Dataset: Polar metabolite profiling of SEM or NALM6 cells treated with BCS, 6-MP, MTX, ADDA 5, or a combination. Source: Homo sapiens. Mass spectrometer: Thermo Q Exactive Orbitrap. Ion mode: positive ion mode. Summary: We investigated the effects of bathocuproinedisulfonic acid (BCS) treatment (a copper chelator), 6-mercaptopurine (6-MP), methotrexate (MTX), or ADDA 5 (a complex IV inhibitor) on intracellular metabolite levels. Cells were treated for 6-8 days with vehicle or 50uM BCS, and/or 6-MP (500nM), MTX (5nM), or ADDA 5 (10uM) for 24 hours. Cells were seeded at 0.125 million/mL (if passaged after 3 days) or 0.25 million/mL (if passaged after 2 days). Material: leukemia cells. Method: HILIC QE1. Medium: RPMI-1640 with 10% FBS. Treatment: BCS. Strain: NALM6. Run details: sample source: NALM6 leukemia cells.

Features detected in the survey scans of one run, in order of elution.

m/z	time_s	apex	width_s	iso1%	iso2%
340.087	558	3.2e5	18	-	-
233.076	558	3.2e5	22	-	-
385.061	558	3.0e5	13	-	-
366.066	558	3.0e5	16	-	-
259.092	558	2.7e5	26	-	-
168.065	558	2.3e5	66	-	-
181.060	558	2.3e5	29	-	-
189.087	558	2.3e5	26	-	-
163.071	558	2.1e5	19	-	-
235.056	558	2.0e5	27	-	-
255.008	558	1.9e5	24	-	-
241.081	558	1.7e5	27	-	-
350.156	558	1.6e5	80	-	-
462.053	558	1.6e5	13	-	-
427.087	558	1.6e5	16	-	-
292.102	558	1.5e5	16	-	-
761.586	558	1.5e5	31	-	-
423.124	558	1.5e5	29	-	-
323.108	558	1.4e5	32	-	-
405.113	558	1.4e5	43	-	-
433.108	558	1.3e5	19	-	-
199.071	558	1.3e5	40	-	-
630.069	558	1.2e5	10	-	-
362.157	558	1.2e5	48	-	-
145.060	558	1.0e5	21	-	-
786.598	558	1.0e5	26	-	-
197.044	558	1.0e5	10	-	-
347.108	558	9.8e4	13	-	-
227.066	558	9.6e4	18	-	-
608.088	560	7.6e5	13	23	-
348.070	560	6.2e5	26	-	-
242.065	560	4.9e5	32	-	-
264.071	560	4.6e5	42	-	-
319.076	560	4.5e5	14	-	-
265.102	560	4.2e5	40	-	-
204.086	560	3.8e5	18	-	-
615.153	560	3.8e5	11	-	-
177.087	560	3.4e5	24	-	-
235.092	560	3.4e5	19	-	-
233.026	560	2.9e5	14	-	-
305.097	560	2.9e5	24	-	-
113.042	560	2.1e5	34	-	-
320.061	560	2.0e5	84	-	-
301.066	560	1.8e5	19	-	-
449.091	560	1.7e5	23	-	-
451.119	560	1.7e5	26	-	-
305.049	560	1.5e5	27	-	-
240.050	560	1.5e5	19	-	-
208.081	560	1.4e5	42	-	-
282.081	560	1.3e5	21	-	-
249.071	560	1.3e5	21	-	-
286.055	560	1.3e5	21	-	-
253.066	560	1.3e5	13	-	-
190.034	560	1.2e5	35	-	-
250.055	560	1.2e5	18	-	-
361.086	560	1.0e5	53	-	-
312.092	560	9.3e4	13	-	-
281.098	560	9.1e4	11	-	-
363.102	560	9.1e4	13	-	-
274.055	560	8.1e4	19	-	-
368.082	561	7.2e5	29	-	-
258.060	561	6.1e5	19	-	-
266.087	561	5.8e5	58	-	-
236.076	561	5.5e5	32	-	-
146.044	561	5.3e5	40	-	-
114.055	561	4.7e5	85	-	-
234.060	561	4.7e5	19	-	-
324.092	561	4.1e5	34	-	-
178.050	561	3.6e5	79	-	-
248.076	561	3.1e5	50	-	-
367.098	561	3.0e5	63	-	-
338.119	561	2.9e5	24	-	-
324.058	561	2.6e5	14	-	-
276.118	561	2.4e5	45	-	-
206.044	561	2.1e5	22	-	-
365.068	561	1.9e5	19	-	-
174.076	561	1.9e5	26	-	-
433.039	561	1.7e5	19	-	-
287.087	561	1.4e5	29	-	-
166.014	561	1.4e5	14	-	-
380.118	561	1.3e5	18	-	-
147.028	561	1.2e5	31	-	-
207.061	561	1.2e5	27	-	-
537.190	561	1.1e5	47	-	-
377.118	561	1.1e5	19	-	-
292.066	561	1.1e5	77	-	-
113.023	563	3.8e5	27	-	-
225.039	563	3.3e5	24	-	-
224.055	563	3.2e5	31	-	-
425.053	563	1.7e5	13	-	-
187.071	563	1.5e5	32	-	-
243.049	563	1.5e5	26	-	-
223.071	563	1.3e5	42	-	-
189.050	563	1.1e5	34	-	-
326.107	563	1.0e5	27	-	-
150.127	563	9.9e4	8	-	-
72.068	565	5.5e5	13	-	-
267.083	565	1.7e5	69	-	-
304.048	565	1.1e5	11	-	-
426.123	565	1.0e5	18	-	-
